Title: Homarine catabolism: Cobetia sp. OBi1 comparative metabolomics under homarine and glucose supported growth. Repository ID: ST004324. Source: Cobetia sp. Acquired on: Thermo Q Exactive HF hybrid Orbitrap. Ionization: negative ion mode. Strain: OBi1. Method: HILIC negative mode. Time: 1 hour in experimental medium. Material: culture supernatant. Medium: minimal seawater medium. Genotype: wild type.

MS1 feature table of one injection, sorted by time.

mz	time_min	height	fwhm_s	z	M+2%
136.948	2.28	7.0e4	10	-	-
102.055	2.29	1.6e5	140	-	-
68.013	2.31	3.1e5	12	-	-
82.029	2.31	2.7e5	8	-	-
174.954	2.31	1.3e5	38	-	-
74.024	2.31	9.7e4	20	-	-
125.035	2.31	8.0e4	6	-	-
82.960	2.31	7.4e4	8	-	-
121.040	2.31	7.3e4	13	-	-
149.046	2.31	6.2e4	11	-	-
165.078	2.31	6.0e4	6	-	-
211.282	2.32	1.0e5	44	-	-
209.999	2.34	2.9e5	13	-	-
86.024	2.34	2.9e5	65	-	-
98.024	2.34	2.4e5	70	-	-
65.997	2.34	2.0e5	6	-	-
497.173	2.34	1.8e5	14	-	-
167.057	2.34	1.4e5	33	-	-
99.019	2.34	1.4e5	10	-	-
96.008	2.34	1.1e5	41	-	-
239.097	2.34	1.0e5	8	-	-
299.066	2.34	7.8e4	9	-	-
275.048	2.35	9.2e4	41	-	-
134.072	2.35	7.4e4	7	-	-
155.946	2.35	6.9e4	97	-	-
489.035	2.37	1.8e5	38	-	-
125.899	2.37	1.5e5	23	-	-
272.884	2.37	1.1e5	15	-	-
72.992	2.37	8.7e4	19	-	-
144.056	2.37	7.4e4	7	-	-
92.050	2.38	2.1e5	36	-	-
201.023	2.38	1.7e5	12	-	-
132.867	2.40	1.1e5	4	-	-
128.034	2.40	8.2e4	118	-	-
195.906	2.40	7.0e4	17	-	-
153.981	2.41	2.2e5	23	-	-
170.061	2.41	1.5e5	20	-	-
229.018	2.41	1.5e5	37	-	-
95.975	2.41	1.4e5	71	-	-
412.059	2.41	1.4e5	22	-	-
212.133	2.41	9.0e4	8	-	-
348.870	2.41	6.3e4	8	-	-
259.074	2.43	3.5e5	118	-	-
308.902	2.43	1.1e5	15	-	-
292.192	2.43	7.4e4	22	-	-
132.074	2.43	7.4e4	16	-	-
123.457	2.43	5.2e4	16	-	-
173.957	2.44	1.8e5	42	-	-
448.181	2.44	1.2e5	20	-	-
94.992	2.44	9.7e4	16	-	-
157.991	2.44	5.4e4	7	-	-
105.935	2.47	9.6e4	30	-	-
87.019	2.47	7.5e4	57	-	-
127.897	2.47	7.0e4	17	-	-
281.249	2.47	5.5e4	12	-	-
136.051	2.49	2.5e5	5	-	-
186.078	2.49	1.5e5	8	-	-
175.062	2.49	1.4e5	12	-	-
122.035	2.49	1.4e5	17	-	-
177.078	2.49	1.2e5	23	-	-
292.892	2.49	7.8e4	17	-	-
123.901	2.50	3.2e5	22	-	-
205.018	2.50	1.0e5	22	-	-
227.058	2.50	8.3e4	23	-	-
214.833	2.50	7.4e4	7	-	-
212.835	2.50	6.5e4	8	-	-
107.933	2.50	5.6e4	17	-	-
203.869	2.52	1.1e5	11	-	-
121.954	2.52	1.0e5	7	-	-
151.039	2.52	7.2e4	29	-	-
156.944	2.52	6.7e4	17	-	-
93.017	2.52	6.4e4	14	-	-
79.956	2.54	1.8e5	25	-	-
123.412	2.54	6.3e4	5	-	-
337.332	2.54	6.2e4	7	-	-
322.070	2.54	6.0e4	6	-	-
426.839	2.54	5.9e4	8	-	-
227.639	2.55	1.0e5	36	-	-
93.972	2.55	9.4e4	16	-	-
95.951	2.55	8.2e4	13	-	-
145.051	2.57	4.2e5	4	-	-
68.013	2.57	3.7e5	5	-	-
82.029	2.57	3.3e5	7	-	-
120.056	2.57	2.8e5	9	-	-
157.051	2.57	1.9e5	10	-	-
147.067	2.57	1.8e5	5	-	-
162.067	2.57	1.4e5	10	-	-
93.008	2.57	1.1e5	9	-	-
187.061	2.57	5.1e4	6	-	-
144.045	2.58	8.2e4	28	-	-
119.975	2.61	3.5e5	15	-	-
179.997	2.63	1.2e5	16	-	-
260.916	2.63	1.1e5	17	-	-
141.001	2.64	2.0e5	14	-	-
117.928	2.64	1.1e5	45	-	-
80.011	2.64	8.8e4	112	-	-
239.095	2.64	6.1e4	17	-	-
117.091	2.64	5.9e4	15	-	-
310.903	2.66	1.1e5	55	-	-
61.027	2.66	6.8e4	21	-	-
262.914	2.67	1.2e5	16	-	-
213.023	2.67	8.8e4	27	-	-
265.158	2.67	8.3e4	63	-	-
340.204	2.69	6.1e4	28	-	-
172.007	2.69	5.3e4	18	-	-
164.986	2.70	1.2e5	19	-	-
111.937	2.70	5.8e4	6	-	-
92.024	2.72	4.4e5	5	-	-
145.051	2.72	4.2e5	6	-	-
120.056	2.72	3.6e5	6	-	-
105.045	2.72	3.0e5	6	-	-
121.051	2.72	2.8e5	6	-	-
133.051	2.72	2.8e5	6	-	-
111.055	2.72	2.6e5	6	-	-
110.035	2.72	2.6e5	6	-	-
163.062	2.72	2.5e5	7	-	-
138.067	2.72	2.4e5	6	-	-
95.024	2.72	2.3e5	21	-	-
131.036	2.72	2.3e5	8	-	-
118.040	2.72	2.2e5	17	-	-
66.009	2.72	2.0e5	12	-	-
147.067	2.72	1.5e5	16	-	-
67.029	2.72	1.4e5	21	-	-
108.056	2.72	1.2e5	11	-	-
108.019	2.72	1.1e5	18	-	-
137.035	2.72	1.0e5	54	-	-
172.062	2.72	8.3e4	17	-	-
61.017	2.72	8.2e4	13	-	-
161.083	2.72	7.6e4	14	-	-
165.078	2.72	6.5e4	17	-	-
187.062	2.72	5.5e4	12	-	-
141.000	2.77	2.1e5	10	-	-
298.157	2.77	5.3e4	6	-	-
77.969	2.78	2.0e5	150	-	-
212.133	2.80	7.0e4	13	-	-
149.060	2.80	5.9e4	23	-	-
100.003	2.80	5.0e4	12	-	-
161.046	2.81	7.8e4	11	-	-
88.039	2.81	6.9e4	7	-	-
212.017	2.83	6.6e4	11	-	-
125.035	2.84	7.8e4	19	-	-
113.035	2.87	2.9e5	76	-	-
136.051	2.87	2.4e5	8	-	-
150.067	2.87	2.1e5	6	-	-
122.035	2.87	2.0e5	6	-	-
124.051	2.87	1.5e5	14	-	-
160.991	2.87	1.3e5	28	-	-
96.008	2.87	1.1e5	12	-	-
69.008	2.87	1.1e5	9	-	-
93.008	2.87	9.7e4	9	-	-
241.218	2.87	7.1e4	30	-	-
121.040	2.87	6.9e4	11	-	-
127.050	2.87	5.3e4	14	-	-
132.867	2.87	5.0e4	8	-	-
83.049	2.92	8.2e4	30	-	-
135.035	2.92	5.5e4	12	-	-
177.981	2.93	4.0e5	20	-	-
163.007	2.93	1.0e5	31	-	-
128.054	2.93	9.1e4	25	-	-
299.093	2.93	7.6e4	28	-	-
127.039	2.95	1.5e5	45	-	-
74.024	2.97	7.8e4	38	-	-
164.035	2.98	7.1e4	18	-	-
241.073	2.98	6.1e4	8	-	-
207.012	3.01	5.4e4	13	-	-
93.017	3.03	5.9e4	18	-	-
97.029	3.03	5.7e4	8	-	-
227.058	3.03	5.1e4	8	-	-
166.050	3.04	7.5e4	9	-	-
336.899	3.04	7.5e4	43	-	-
168.030	3.04	6.7e4	8	-	-
238.128	3.04	6.7e4	7	-	-
230.013	3.07	1.0e5	16	-	-
155.071	3.07	9.3e4	10	-	-
128.941	3.07	5.4e4	10	-	-
225.982	3.09	3.5e5	18	-	-
135.067	3.09	6.9e4	8	-	-
123.412	3.10	5.4e4	22	-	-
135.056	3.12	4.9e4	8	-	-
157.011	3.13	1.0e5	16	-	-
248.582	3.13	8.8e4	44	-	-
92.050	3.15	2.1e5	79	-	-
103.039	3.15	1.3e5	31	-	-
200.083	3.15	6.1e4	9	-	-
173.986	3.17	1.2e5	11	-	-
129.055	3.17	1.0e5	8	-	-
212.017	3.17	9.4e4	20	-	-
239.096	3.17	6.3e4	4	-	-
126.904	3.17	6.1e4	10	-	-
121.040	3.17	5.8e4	12	-	-
113.060	3.17	5.6e4	13	-	-
210.060	3.18	3.2e5	33	-	-
198.078	3.18	9.0e4	18	-	-
115.039	3.20	3.7e5	24	-	-
227.997	3.20	3.6e5	15	-	-
201.023	3.20	1.9e5	25	-	-
112.998	3.20	1.3e5	17	-	-
216.998	3.20	9.4e4	17	-	-
93.020	3.20	7.9e4	13	-	-
125.035	3.20	7.5e4	10	-	-
